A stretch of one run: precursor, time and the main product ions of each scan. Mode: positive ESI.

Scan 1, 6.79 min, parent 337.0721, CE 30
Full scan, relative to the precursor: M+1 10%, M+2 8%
273.074 <1.3>
337.072 <100.0>

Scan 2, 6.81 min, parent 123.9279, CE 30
124.039 <93.3>
124.087 <100.0>

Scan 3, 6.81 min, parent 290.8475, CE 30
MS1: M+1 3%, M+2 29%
122.925 <100.0>
206.886 <8.2>

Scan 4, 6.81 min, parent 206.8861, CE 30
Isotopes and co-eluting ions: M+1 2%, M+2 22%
122.925 <100.0>

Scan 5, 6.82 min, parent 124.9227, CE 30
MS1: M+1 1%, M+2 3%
63.429 <48.0>
82.066 <100.0>
91.495 <44.4>
94.942 <54.0>
96.589 <46.4>

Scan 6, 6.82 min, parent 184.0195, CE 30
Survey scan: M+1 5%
72.727 <68.0>
184.021 <100.0>

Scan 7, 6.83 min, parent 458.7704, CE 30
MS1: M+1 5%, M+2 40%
122.925 <100.0>
206.886 <62.0>
290.848 <7.2>

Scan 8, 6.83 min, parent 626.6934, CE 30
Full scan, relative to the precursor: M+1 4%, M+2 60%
122.925 <100.0>
206.886 <97.5>
290.848 <64.6>
374.808 <2.2>

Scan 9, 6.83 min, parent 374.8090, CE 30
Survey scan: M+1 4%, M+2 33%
122.925 <100.0>
206.886 <42.9>
214.084 <2.2>
290.848 <1.4>

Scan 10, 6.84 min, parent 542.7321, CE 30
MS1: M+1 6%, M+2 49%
122.925 <100.0>
206.886 <70.8>
290.847 <27.7>

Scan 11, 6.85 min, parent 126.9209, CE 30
57.320 <89.6>
60.539 <82.3>
66.969 <86.3>
76.276 <82.8>
104.678 <100.0>

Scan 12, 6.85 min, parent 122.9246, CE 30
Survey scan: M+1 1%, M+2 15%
84.465 <86.2>
87.571 <91.2>
103.000 <100.0>

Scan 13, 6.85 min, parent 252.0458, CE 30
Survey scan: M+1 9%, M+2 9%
52.629 <42.5>
99.597 <40.4>
131.400 <38.7>
184.792 <55.8>
199.528 <47.3>
201.586 <41.8>
210.778 <41.6>
217.601 <100.0>

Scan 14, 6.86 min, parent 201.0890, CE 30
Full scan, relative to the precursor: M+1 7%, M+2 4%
53.964 <86.0>
69.157 <80.9>
73.534 <86.5>
92.701 <95.9>
100.185 <93.5>
155.384 <96.0>
193.228 <100.0>

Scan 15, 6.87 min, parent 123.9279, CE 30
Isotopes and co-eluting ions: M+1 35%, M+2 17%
52.556 <96.2>
58.990 <100.0>
66.666 <97.9>

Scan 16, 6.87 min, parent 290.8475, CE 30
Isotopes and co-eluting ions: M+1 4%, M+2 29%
122.925 <100.0>
206.886 <8.6>

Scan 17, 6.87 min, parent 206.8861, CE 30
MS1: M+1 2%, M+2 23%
122.925 <100.0>

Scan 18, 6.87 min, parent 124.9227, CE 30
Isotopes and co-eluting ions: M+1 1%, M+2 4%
52.556 <85.8>
67.417 <80.9>
76.095 <86.1>
87.458 <89.8>
97.493 <99.1>
118.080 <100.0>
121.170 <86.0>

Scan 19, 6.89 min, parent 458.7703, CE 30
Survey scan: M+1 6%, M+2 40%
122.925 <100.0>
206.886 <56.7>
290.847 <6.3>

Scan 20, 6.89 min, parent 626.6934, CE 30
122.925 <98.7>
206.886 <100.0>
290.847 <65.2>
374.810 <2.5>

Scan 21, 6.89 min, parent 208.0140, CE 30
122.925 <100.0>
123.928 <93.9>
171.294 <1.2>
208.014 <24.7>

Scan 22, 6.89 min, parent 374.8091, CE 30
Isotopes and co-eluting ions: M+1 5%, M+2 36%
122.925 <100.0>
206.886 <41.1>
214.074 <1.8>

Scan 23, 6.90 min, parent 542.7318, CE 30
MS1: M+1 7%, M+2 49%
122.925 <100.0>
206.886 <90.0>
290.848 <35.7>

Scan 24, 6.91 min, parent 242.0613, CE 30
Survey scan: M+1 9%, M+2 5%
155.876 <54.2>
160.866 <56.9>
210.027 <46.5>
242.060 <100.0>

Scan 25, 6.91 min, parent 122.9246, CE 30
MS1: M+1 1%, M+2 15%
68.382 <95.9>
77.931 <100.0>

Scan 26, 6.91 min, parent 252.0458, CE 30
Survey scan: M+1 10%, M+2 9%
50.249 <23.6>
50.549 <28.8>
52.189 <23.4>
52.514 <23.9>
54.283 <29.3>
92.034 <24.9>
94.787 <21.7>
105.772 <25.7>
217.806 <100.0>

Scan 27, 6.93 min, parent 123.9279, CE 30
54.465 <100.0>

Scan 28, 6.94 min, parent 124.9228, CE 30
82.065 <100.0>
84.081 <9.8>
104.133 <10.2>
107.061 <11.5>

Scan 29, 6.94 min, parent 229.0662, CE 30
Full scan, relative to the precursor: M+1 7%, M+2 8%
66.091 <2.5>
69.994 <3.1>
86.096 <5.8>
116.071 <6.3>
144.126 <2.6>
155.117 <2.9>
229.066 <100.0>

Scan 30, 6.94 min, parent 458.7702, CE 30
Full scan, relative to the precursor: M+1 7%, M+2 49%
122.925 <100.0>
206.886 <53.9>
290.847 <5.1>

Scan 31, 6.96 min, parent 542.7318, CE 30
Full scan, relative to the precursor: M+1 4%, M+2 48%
122.925 <100.0>
206.886 <72.5>
290.848 <22.6>

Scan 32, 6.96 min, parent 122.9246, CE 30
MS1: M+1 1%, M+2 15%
53.314 <83.9>
62.203 <82.9>
79.813 <85.7>
96.719 <100.0>
101.763 <81.5>

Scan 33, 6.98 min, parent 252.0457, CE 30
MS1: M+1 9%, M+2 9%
51.255 <82.6>
54.249 <100.0>
82.007 <91.7>

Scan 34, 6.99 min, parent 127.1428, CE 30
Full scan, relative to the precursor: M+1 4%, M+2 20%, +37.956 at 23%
66.116 <7.9>
68.130 <19.6>
127.143 <100.0>

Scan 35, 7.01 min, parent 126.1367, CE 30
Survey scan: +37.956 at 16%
65.109 <6.4>
66.116 <3.2>
67.123 <20.6>
68.130 <2.8>
126.137 <100.0>

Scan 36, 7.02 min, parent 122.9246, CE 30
72.889 <23.2>
80.049 <100.0>
96.044 <40.9>

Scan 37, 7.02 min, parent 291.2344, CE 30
122.925 <51.9>
165.099 <100.0>
206.886 <4.7>
291.233 <1.3>

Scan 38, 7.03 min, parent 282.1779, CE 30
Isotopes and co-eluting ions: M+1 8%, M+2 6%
156.042 <94.7>
165.099 <100.0>
213.184 <3.5>
213.208 <1.7>
282.178 <1.3>

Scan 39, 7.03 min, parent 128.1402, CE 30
66.116 <34.3>
67.119 <40.5>
68.130 <91.2>
69.133 <100.0>

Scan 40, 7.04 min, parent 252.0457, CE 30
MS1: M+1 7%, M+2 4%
58.257 <45.5>
62.256 <38.6>
66.340 <46.3>
66.370 <42.6>
67.987 <39.4>
69.902 <40.5>
71.514 <43.8>
122.411 <46.0>
169.751 <52.4>
218.338 <100.0>

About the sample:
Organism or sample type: Arabidopsis thaliana
Instrument: Thermo Q Exactive HF hybrid Orbitrap
This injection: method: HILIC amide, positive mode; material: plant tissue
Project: Arabidopsis Nit1 knockout metabolomics
Accession: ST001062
